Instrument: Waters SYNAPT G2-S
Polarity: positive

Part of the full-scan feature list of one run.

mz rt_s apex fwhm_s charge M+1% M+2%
245.067 1273 3.7e2 3 - - -
485.112 1273 4.4e2 8 - - -
370.295 1273 4.0e2 5 - - -
283.050 1273 3.7e2 2 - - -
556.447 1274 3.5e2 5 - - -
550.316 1274 6.4e2 12 - - -
451.821 1274 4.4e2 1 - - -
563.426 1274 5.2e2 2 - - -
338.969 1274 4.1e2 10 - - -
545.350 1274 6.2e2 5 - - -
347.185 1274 5.8e2 5 - - -
341.271 1274 4.7e2 8 - - -
529.382 1275 4.5e2 7 - - -
382.290 1275 4.3e2 1 - - -
369.286 1275 3.5e2 4 - - -
559.386 1275 5.6e2 1 - - -
303.741 1275 4.5e2 2 - - -
427.409 1276 4.5e2 9 - - -
415.037 1276 6.4e2 8 - - -
395.099 1276 4.2e2 2 - - -
382.286 1276 3.4e2 1 - - -
282.052 1276 6.4e2 5 - - -
499.297 1276 4.2e2 2 - - -
395.107 1277 4.1e2 6 - - -
357.069 1277 3.6e2 3 - - -
544.306 1277 5.4e2 1 - - -
297.047 1277 5.2e2 6 - - -
563.427 1277 4.0e2 1 - - -
373.260 1277 4.9e2 5 - - -
536.881 1277 4.3e2 10 - - -
637.298 1277 3.5e2 5 - - -
563.347 1277 4.7e2 10 - - -
507.324 1277 4.2e2 5 - - -
507.345 1277 3.6e2 2 - - -
528.882 1278 5.0e2 5 - - -
657.217 1280 5.2e2 5 - - -
581.154 1280 3.4e2 7 - - -
544.309 1280 4.8e2 3 - - -
551.385 1280 4.6e2 3 - - -
545.355 1280 3.6e2 4 - - -
